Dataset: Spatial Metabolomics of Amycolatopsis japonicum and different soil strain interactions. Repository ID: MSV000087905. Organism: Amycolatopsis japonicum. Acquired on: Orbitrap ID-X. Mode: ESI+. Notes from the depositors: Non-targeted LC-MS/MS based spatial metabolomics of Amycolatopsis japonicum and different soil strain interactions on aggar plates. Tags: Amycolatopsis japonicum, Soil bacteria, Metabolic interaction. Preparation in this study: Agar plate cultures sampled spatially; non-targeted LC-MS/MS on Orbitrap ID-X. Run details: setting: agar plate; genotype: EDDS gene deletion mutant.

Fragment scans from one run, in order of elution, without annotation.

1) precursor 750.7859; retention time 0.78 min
trace (<10%): 206.8861 212.8517 | minor (10-30%): 174.9382 274.8737 394.8759 536.6890 | major (30-70%): 190.9120 242.9259 258.8997 | dominant (>70%): 122.9244

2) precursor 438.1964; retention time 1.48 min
minor (10-30%): 211.0691 223.1058 268.1266 | major (30-70%): 438.1972 | dominant (>70%): 222.1216

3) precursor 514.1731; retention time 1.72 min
trace (<10%): 199.0287 215.0476 217.0270 242.0711 285.0534 | minor (10-30%): 186.0085 259.0738 427.1640 | major (30-70%): 241.0632 | dominant (>70%): 240.0554

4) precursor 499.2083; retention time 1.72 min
trace (<10%): 84.0806 243.1310 261.1123 411.1918 439.1887 | minor (10-30%): 287.0925 499.2094 | major (30-70%): 269.0823 | dominant (>70%): 225.0916 243.1021

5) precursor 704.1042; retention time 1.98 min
trace (<10%): 298.1023 524.0675 | minor (10-30%): 97.0297 232.0869 348.0764 | major (30-70%): 428.0446 | dominant (>70%): 136.0638

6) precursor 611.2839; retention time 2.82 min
trace (<10%): 368.1598 421.1895 567.2604 | minor (10-30%): 266.1116 386.1732 522.2365 566.2618 | major (30-70%): 439.2005 483.2263 | dominant (>70%): 611.2865

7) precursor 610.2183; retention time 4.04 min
trace (<10%): 243.0434 586.1620 | major (30-70%): 120.0806 | dominant (>70%): 203.1026

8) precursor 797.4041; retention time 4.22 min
trace (<10%): 135.0551 160.1880 176.1272 183.1514 284.1238 431.0337 | minor (10-30%): 155.0814 268.1647 627.3005 | dominant (>70%): 417.1633

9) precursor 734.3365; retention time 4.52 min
minor (10-30%): 185.0962 196.0640 213.0920 217.1389 245.1322 249.1276 342.1530 360.1640 | major (30-70%): 489.2102 | dominant (>70%): 120.0833

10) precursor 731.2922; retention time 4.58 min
trace (<10%): 158.0658 201.1088 239.8085 344.1850 402.9670 503.1493 607.8796 | minor (10-30%): 245.0997 273.0951 | dominant (>70%): 229.1587

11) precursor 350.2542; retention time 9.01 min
trace (<10%): 117.0728 | minor (10-30%): 87.0622 91.0207 109.0314 135.0836 | major (30-70%): 105.0729 143.0887 | dominant (>70%): 115.0937 133.1043 171.1201

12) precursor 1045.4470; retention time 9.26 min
trace (<10%): 109.0282 127.0385 163.0596 369.2633 387.2733 | minor (10-30%): 173.0206 | major (30-70%): 261.0365 | dominant (>70%): 335.0737

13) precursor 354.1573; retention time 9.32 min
minor (10-30%): 169.0157 170.9955 171.0319 185.0472 293.1212 313.1449 331.1433 | major (30-70%): 187.0268 199.0265 | dominant (>70%): 295.1370

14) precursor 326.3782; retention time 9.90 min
trace (<10%): 98.9618 135.9181 233.9016 | minor (10-30%): 186.2229 | dominant (>70%): 326.3810

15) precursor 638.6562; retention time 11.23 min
trace (<10%): 331.2219 | minor (10-30%): 593.6003 | major (30-70%): 309.3276 327.3378 | dominant (>70%): 310.3115

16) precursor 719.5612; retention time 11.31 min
minor (10-30%): 87.0457 89.0545 90.0650 134.0923 135.0937 177.1165 505.3246 506.3270 | major (30-70%): 133.0888 | dominant (>70%): 89.0615

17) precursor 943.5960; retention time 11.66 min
trace (<10%): 192.0192 793.1221 | minor (10-30%): 559.5198 560.5234 | dominant (>70%): 943.5986

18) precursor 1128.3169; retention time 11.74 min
major (30-70%): 149.0450 221.0850 225.0436 239.0961 356.0712 357.0687 359.0295 429.0914 | dominant (>70%): 299.0635 355.0708

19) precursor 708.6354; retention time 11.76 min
minor (10-30%): 177.1149 439.2113 551.3378 607.4017 663.4656 708.6409 | major (30-70%): 133.0878 327.2067 495.2739 | dominant (>70%): 89.0608

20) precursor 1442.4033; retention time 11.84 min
minor (10-30%): 149.0449 268.9781 281.0517 341.0177 371.1011 | major (30-70%): 285.0101 299.0621 359.0281 429.0883 | dominant (>70%): 355.0696

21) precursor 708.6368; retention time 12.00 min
trace (<10%): 89.0544 708.6432 | major (30-70%): 89.0614 133.0887 327.2090 439.2137 551.3417 607.4065 663.4695 | dominant (>70%): 495.2781

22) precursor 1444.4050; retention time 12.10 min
minor (10-30%): 149.0445 300.0624 429.0896 | major (30-70%): 285.0103 299.0622 356.0704 357.0681 359.0283 360.0289 | dominant (>70%): 355.0697

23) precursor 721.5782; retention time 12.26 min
trace (<10%): 347.2980 397.2202 | dominant (>70%): 397.2820

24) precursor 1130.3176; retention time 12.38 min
major (30-70%): 225.0439 239.0958 356.0716 357.0696 359.0290 429.0906 | dominant (>70%): 149.0450 221.0853 299.0629 355.0709

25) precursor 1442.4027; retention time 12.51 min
minor (10-30%): 149.0445 268.9782 281.0514 341.0181 371.1002 | major (30-70%): 285.0098 299.0621 359.0280 429.0883 | dominant (>70%): 355.0695

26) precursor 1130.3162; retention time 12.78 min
major (30-70%): 149.0447 221.0847 225.0431 239.0955 281.0522 356.0705 359.0289 429.0893 | dominant (>70%): 299.0623 355.0702

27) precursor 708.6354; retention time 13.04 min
minor (10-30%): 117.0935 133.0888 327.2094 383.1505 | major (30-70%): 89.0614 439.2140 551.3417 607.4064 663.4701 | dominant (>70%): 495.2779

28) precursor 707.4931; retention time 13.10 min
trace (<10%): 384.1510 | minor (10-30%): 551.3396 607.4019 | major (30-70%): 439.2117 440.2147 495.2746 552.3425 608.4058 664.4694 | dominant (>70%): 496.2786

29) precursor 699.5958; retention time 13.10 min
trace (<10%): 83.0866 85.1023 89.0066 111.1183 357.2875 699.6008 | minor (10-30%): 97.1025 429.3112 | dominant (>70%): 105.0019

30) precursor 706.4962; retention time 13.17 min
trace (<10%): 495.1885 | minor (10-30%): 383.1473 | major (30-70%): 439.2112 551.3382 607.4019 663.4649 | dominant (>70%): 495.2743

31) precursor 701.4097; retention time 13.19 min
minor (10-30%): 89.0609 97.1030 106.0052 133.0875 285.9849 | major (30-70%): 106.9983 633.4703 | dominant (>70%): 105.0024

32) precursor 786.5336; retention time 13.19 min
trace (<10%): 383.1404 | minor (10-30%): 439.2032 551.3281 607.3908 663.4518 | major (30-70%): 495.2657 | dominant (>70%): 124.0864

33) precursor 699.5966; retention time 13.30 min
trace (<10%): 83.0871 85.1028 89.0073 111.1191 357.2908 699.6054 | minor (10-30%): 97.1031 104.9937 429.3141 | dominant (>70%): 105.0025

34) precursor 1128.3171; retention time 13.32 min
major (30-70%): 149.0447 221.0847 225.0433 239.0950 281.0517 299.0627 356.0710 359.0290 429.0898 | dominant (>70%): 355.0703

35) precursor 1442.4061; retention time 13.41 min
minor (10-30%): 149.0446 268.9783 281.0512 341.0177 371.1006 | major (30-70%): 285.0097 299.0620 359.0282 429.0885 | dominant (>70%): 355.0695

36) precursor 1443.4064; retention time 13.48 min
minor (10-30%): 149.0444 281.0511 341.0172 371.1003 | major (30-70%): 285.0098 299.0618 356.0700 359.0279 429.0880 | dominant (>70%): 355.0692

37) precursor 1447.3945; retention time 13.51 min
major (30-70%): 149.0445 285.0097 287.0082 299.0633 356.0704 357.0687 359.0283 360.0291 361.0263 | dominant (>70%): 355.0697

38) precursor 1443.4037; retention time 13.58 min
minor (10-30%): 149.0444 281.0515 357.0677 371.1005 | major (30-70%): 285.0098 299.0619 356.0700 359.0280 429.0882 | dominant (>70%): 355.0695

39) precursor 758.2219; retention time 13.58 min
minor (10-30%): 221.0844 341.0179 415.0370 503.1079 | major (30-70%): 149.0445 281.0513 355.0698 359.0281 429.0892 | dominant (>70%): 299.0620

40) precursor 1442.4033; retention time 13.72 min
minor (10-30%): 149.0449 225.0432 281.0526 341.0181 371.1009 | major (30-70%): 285.0102 299.0622 359.0284 429.0890 | dominant (>70%): 355.0697
